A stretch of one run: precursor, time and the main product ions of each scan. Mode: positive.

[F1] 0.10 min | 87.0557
Minor (below 10%): 59.0487 59.0661 60.0605. Moderate (10-50%): 59.0530 87.0525. Major (above 50% of base peak): 87.0578.

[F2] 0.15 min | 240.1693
Moderate (10-50%): 89.0627 127.0820 127.0900 155.1151 180.9740 195.1309 198.0926 198.1344. Major (above 50% of base peak): 127.0852 240.1690.

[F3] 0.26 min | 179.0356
Moderate (10-50%): 59.0729 67.0542 72.0423 105.0291 117.0867 119.0487 119.0811 120.9804. Major (above 50% of base peak): 179.0329 179.0366.

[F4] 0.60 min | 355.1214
Major (above 50% of base peak): 294.9918.

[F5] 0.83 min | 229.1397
Minor (below 10%): 55.0540 127.1218 146.9189 183.0975. Moderate (10-50%): 187.9412. Major (above 50% of base peak): 229.1425.

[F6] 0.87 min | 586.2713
Minor (below 10%): 128.9573. Moderate (10-50%): 299.1346 300.1349 300.1422. Major (above 50% of base peak): 586.2698 586.2800.

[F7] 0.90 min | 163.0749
Minor (below 10%): 57.0691 101.0932. Moderate (10-50%): 77.0403 89.0625 105.0318 107.0702. Major (above 50% of base peak): 163.0731 163.0767.

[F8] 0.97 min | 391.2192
Moderate (10-50%): 113.1349 149.0311 167.0249 167.0340 261.1464 279.1553 279.1600. Major (above 50% of base peak): 149.0208 149.0242.

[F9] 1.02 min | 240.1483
Moderate (10-50%): 127.0819 127.0914 180.9739 198.0866. Major (above 50% of base peak): 127.0851 180.9815 240.1493.

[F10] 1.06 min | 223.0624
Minor (below 10%): 57.0447 191.0003. Moderate (10-50%): 149.0190 149.0225 207.0405 223.0622. Major (above 50% of base peak): 207.0283 207.0324.

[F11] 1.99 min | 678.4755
Minor (below 10%): 133.0826 616.0200 618.1960 634.7851 661.4406 661.4805. Major (above 50% of base peak): 678.4674 678.4821.

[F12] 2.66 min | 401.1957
Minor (below 10%): 314.2115. Major (above 50% of base peak): 401.1955.

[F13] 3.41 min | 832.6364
Minor (below 10%): 832.3965 832.5677. Moderate (10-50%): 832.5188 832.5881 832.6044 832.6615. Major (above 50% of base peak): 832.6166 832.6248 832.6370 832.6492.

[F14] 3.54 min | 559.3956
Minor (below 10%): 59.0673. Moderate (10-50%): 59.0630. Major (above 50% of base peak): 559.3914 559.3981.

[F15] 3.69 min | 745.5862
Minor (below 10%): 146.9754 577.8838. Major (above 50% of base peak): 745.5803 745.5919.

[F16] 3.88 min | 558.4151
Minor (below 10%): 514.9320 549.4050 549.8820 550.4189. Moderate (10-50%): 549.9019 549.9152. Major (above 50% of base peak): 558.4131 558.4232.

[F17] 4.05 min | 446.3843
Minor (below 10%): 342.0308. Moderate (10-50%): 59.0622 59.0698 430.0833. Major (above 50% of base peak): 446.3827.

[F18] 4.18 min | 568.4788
Minor (below 10%): 533.4504 551.4300. Moderate (10-50%): 524.9834 551.4432 551.4499 551.4565 551.4764. Major (above 50% of base peak): 568.4807.

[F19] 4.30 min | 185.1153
Minor (below 10%): 58.0683 84.0018 84.0808 108.0757 125.0230. Moderate (10-50%): 84.0860. Major (above 50% of base peak): 185.1144.

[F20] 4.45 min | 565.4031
Minor (below 10%): 59.0695. Moderate (10-50%): 295.2102 361.2496 427.2940 485.3460. Major (above 50% of base peak): 565.3947 565.4014.

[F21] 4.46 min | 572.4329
Minor (below 10%): 85.0983 555.4449 563.9048. Major (above 50% of base peak): 572.4320.

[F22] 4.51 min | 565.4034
Minor (below 10%): 59.0621 269.1879 283.1978 361.2585 549.4146 549.9148 556.8779 563.6199. Major (above 50% of base peak): 565.4058.

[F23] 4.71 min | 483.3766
Minor (below 10%): 466.3651. Moderate (10-50%): 474.8582 474.8736 474.8829 475.3695. Major (above 50% of base peak): 474.8675 483.3722 483.3784.

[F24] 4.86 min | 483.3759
Minor (below 10%): 283.1714 466.3466 475.3663. Moderate (10-50%): 133.0861 474.8551 474.8612 474.8674 474.8735. Major (above 50% of base peak): 483.3690 483.3752.

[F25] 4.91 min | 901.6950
Minor (below 10%): 367.2113 797.5930 798.0600 799.4296 809.9786 813.9079 817.6407. Moderate (10-50%): 816.6270. Major (above 50% of base peak): 901.6852 901.6979.

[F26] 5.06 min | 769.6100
Minor (below 10%): 566.0305. Moderate (10-50%): 767.1965. Major (above 50% of base peak): 769.6051 769.6130 769.6208.

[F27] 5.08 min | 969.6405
Minor (below 10%): 739.7612 743.0235 781.4233 793.6832 855.5579 864.6116 865.1185. Moderate (10-50%): 969.6298. Major (above 50% of base peak): 969.6385 969.6474.

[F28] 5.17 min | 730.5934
Minor (below 10%): 310.1874 495.0884 502.9473 514.7203 626.9404 646.2685 647.2207. Major (above 50% of base peak): 730.5845 730.5959 730.6036.

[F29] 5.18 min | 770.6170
Moderate (10-50%): 710.7887 726.7280 726.7661. Major (above 50% of base peak): 770.6170 770.6248.

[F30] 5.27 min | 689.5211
Minor (below 10%): 246.7894. Moderate (10-50%): 459.8215 645.8398. Major (above 50% of base peak): 689.5161 689.5235.

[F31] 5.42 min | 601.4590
Minor (below 10%): 59.0617. Major (above 50% of base peak): 601.4525 601.4663.

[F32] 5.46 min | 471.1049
Minor (below 10%): 59.0587 297.1582 308.8373 322.9467 324.9914. Moderate (10-50%): 426.9236 427.0229. Major (above 50% of base peak): 471.1094.

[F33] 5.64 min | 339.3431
Moderate (10-50%): 59.0609 102.1245 297.1922. Major (above 50% of base peak): 339.3411.

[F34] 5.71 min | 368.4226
Minor (below 10%): 59.0543. Moderate (10-50%): 280.9499. Major (above 50% of base peak): 368.4173 368.4254.

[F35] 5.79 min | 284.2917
Moderate (10-50%): 88.1119 239.1410 239.1497. Major (above 50% of base peak): 284.2897 284.2945.

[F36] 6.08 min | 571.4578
Moderate (10-50%): 527.8486 563.4249 569.6564. Major (above 50% of base peak): 571.4553.

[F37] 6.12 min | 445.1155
Moderate (10-50%): 280.9980 341.0095 429.0871. Major (above 50% of base peak): 59.0632 445.1144 445.1204.

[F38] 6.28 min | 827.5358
Minor (below 10%): 166.0623. Major (above 50% of base peak): 827.5288 827.5451.

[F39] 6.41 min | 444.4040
Moderate (10-50%): 185.1122 185.1199 185.1257 297.2457 427.3875 444.4044 444.4103. Major (above 50% of base peak): 427.3642 427.3700 427.3788.

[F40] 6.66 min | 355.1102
Moderate (10-50%): 59.0664 175.1373 292.8800 338.2206 338.3376. Major (above 50% of base peak): 355.1108.

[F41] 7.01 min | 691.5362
Minor (below 10%): 181.0709 184.0777 322.2996 413.2642 511.9795 554.4197 562.8651 567.8000. Major (above 50% of base peak): 691.5291 691.5366.

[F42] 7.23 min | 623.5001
Minor (below 10%): 59.0587. Major (above 50% of base peak): 623.4952 623.5058.

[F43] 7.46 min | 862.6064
Moderate (10-50%): 803.3018 804.5798. Major (above 50% of base peak): 804.5236 804.5317 804.5437 804.5557 804.5637 862.5987 862.6070 862.6153.

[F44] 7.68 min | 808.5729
Minor (below 10%): 723.5206. Moderate (10-50%): 723.5358 746.5183. Major (above 50% of base peak): 808.5610 808.5731.

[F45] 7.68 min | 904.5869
Moderate (10-50%): 627.5130. Major (above 50% of base peak): 627.5236 887.5466 904.5781 904.5909 904.5994.

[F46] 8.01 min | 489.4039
Minor (below 10%): 59.0185 59.0598 429.2203 431.3422 472.2620. Major (above 50% of base peak): 489.3972 489.4066.

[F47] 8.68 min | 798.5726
Moderate (10-50%): 740.5194 740.5502 740.5886. Major (above 50% of base peak): 798.5677.

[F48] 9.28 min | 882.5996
Moderate (10-50%): 604.5411 605.5246 605.5420 605.5524 865.5399 865.5524 865.5607 865.5731 865.5898. Major (above 50% of base peak): 882.5908.

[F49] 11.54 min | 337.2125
Minor (below 10%): 84.0809 88.0165 128.0556 180.1463. Moderate (10-50%): 59.0697. Major (above 50% of base peak): 59.0621 337.2077 337.2129.

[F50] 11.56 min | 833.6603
Moderate (10-50%): 775.5848 775.6124. Major (above 50% of base peak): 775.6006 833.6518 833.6600.

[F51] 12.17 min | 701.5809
Minor (below 10%): 59.0577 59.0664. Major (above 50% of base peak): 701.5716 701.5828.

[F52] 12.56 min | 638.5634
Moderate (10-50%): 337.2828 338.2773 340.2968 603.5052 603.5190 603.5434 621.5235 621.5552. Major (above 50% of base peak): 638.5566 638.5673.

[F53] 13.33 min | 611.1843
Minor (below 10%): 355.0677 356.0748. Major (above 50% of base peak): 611.1798 611.1868.

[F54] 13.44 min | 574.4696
Moderate (10-50%): 59.0654 59.0730 557.4340. Major (above 50% of base peak): 574.4613 574.4681 574.4749.

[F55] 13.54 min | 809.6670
Minor (below 10%): 629.6127 647.6147 791.6350. Moderate (10-50%): 791.6509 791.6628 791.6708 799.6695. Major (above 50% of base peak): 809.6611 809.6772.

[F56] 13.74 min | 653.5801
Minor (below 10%): 637.3083. Moderate (10-50%): 59.0610. Major (above 50% of base peak): 653.5756.

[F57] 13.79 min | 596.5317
Moderate (10-50%): 59.0599 458.3446 578.5124 579.4643. Major (above 50% of base peak): 578.5226 596.5325.

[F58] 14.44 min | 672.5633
Minor (below 10%): 325.3557. Major (above 50% of base peak): 672.5555 672.5629.

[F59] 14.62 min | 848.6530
Minor (below 10%): 837.7007. Major (above 50% of base peak): 848.6507.

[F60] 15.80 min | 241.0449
Moderate (10-50%): 139.9961 163.9946 180.9794 180.9965 181.0250 181.9748 182.9883. Major (above 50% of base peak): 181.0212 241.0453.

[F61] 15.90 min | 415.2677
Moderate (10-50%): 59.0587 88.1118. Major (above 50% of base peak): 415.2712.

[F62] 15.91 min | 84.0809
Minor (below 10%): 84.0435. Moderate (10-50%): 84.0513 84.0578. Major (above 50% of base peak): 84.0785 84.0824 84.0863.

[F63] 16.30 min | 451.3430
Minor (below 10%): 59.0717 60.0575 60.0652 60.0761 102.1259 123.9369. Moderate (10-50%): 59.0598 393.2039. Major (above 50% of base peak): 451.3386 451.3446.

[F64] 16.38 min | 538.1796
Moderate (10-50%): 505.1166 521.1024 521.1379 521.1508. Major (above 50% of base peak): 538.1793.

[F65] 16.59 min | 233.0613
Moderate (10-50%): 132.0075 156.0034 173.0401. Major (above 50% of base peak): 173.0271 173.0308 173.0345.

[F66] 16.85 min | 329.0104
Moderate (10-50%): 98.9866 174.9897 174.9953 176.9859 250.9957 252.9940 253.0008. Major (above 50% of base peak): 329.0078.

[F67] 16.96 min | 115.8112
Minor (below 10%): 72.0818. Major (above 50% of base peak): 74.0989.

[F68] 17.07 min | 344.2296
Moderate (10-50%): 133.0860 151.1152 326.9914 327.0016 327.0782 327.0859. Major (above 50% of base peak): 327.1958 327.2060 327.2112 344.2311.

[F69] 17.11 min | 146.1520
Minor (below 10%): 57.0383 58.0641 58.0737 83.0630 86.0957 86.1022 100.1156. Moderate (10-50%): 104.1073 146.1492. Major (above 50% of base peak): 146.1543.

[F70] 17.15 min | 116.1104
Minor (below 10%): 72.0831. Major (above 50% of base peak): 74.0978.

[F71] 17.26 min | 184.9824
Major (above 50% of base peak): 84.0810 125.9539 142.9374 166.9704 167.9669.

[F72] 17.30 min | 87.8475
Moderate (10-50%): 88.1106 88.1119 88.1159 88.1172. Major (above 50% of base peak): 88.1132 88.1146.

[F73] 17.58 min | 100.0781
Moderate (10-50%): 55.0561 55.0603 58.0683 70.0700 71.0753 72.0830 83.0823. Major (above 50% of base peak): 83.0862 100.0760 100.0802.

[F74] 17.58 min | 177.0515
Moderate (10-50%): 59.0631 101.0991 149.0208 149.0277 159.1407. Major (above 50% of base peak): 59.0522 59.0565 101.0934 101.0962 177.0553.

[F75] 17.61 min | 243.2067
Moderate (10-50%): 141.9927 141.9977 142.0011 165.9911 165.9948 183.0172 183.0287 184.9835 184.9893. Major (above 50% of base peak): 183.0210.

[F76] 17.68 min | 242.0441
Moderate (10-50%): 140.9942 140.9992 164.9949 181.9786 183.9873. Major (above 50% of base peak): 182.0225 182.0263 242.0422 242.0466.

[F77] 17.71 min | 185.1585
Moderate (10-50%): 100.1129 166.9703 167.9723. Major (above 50% of base peak): 84.0823 185.1606.

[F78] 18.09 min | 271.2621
Moderate (10-50%): 57.0704 103.0720 145.1007 184.0989. Major (above 50% of base peak): 271.2592 271.2639.

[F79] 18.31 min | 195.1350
Moderate (10-50%): 88.1117 136.0407 151.0906. Major (above 50% of base peak): 89.0625 116.9657 133.0808 136.0506 153.0629 153.0821 177.0907.

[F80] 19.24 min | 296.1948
Moderate (10-50%): 205.0836 296.1924. Major (above 50% of base peak): 149.0210 149.0244 205.0877 279.1559 279.1606 279.1677.

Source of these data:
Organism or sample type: Homo sapiens
Preparation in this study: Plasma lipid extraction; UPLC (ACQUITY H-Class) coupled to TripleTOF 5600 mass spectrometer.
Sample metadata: material: plasma; clinical group: cervical intraepithelial neoplasia grade 2/3
Data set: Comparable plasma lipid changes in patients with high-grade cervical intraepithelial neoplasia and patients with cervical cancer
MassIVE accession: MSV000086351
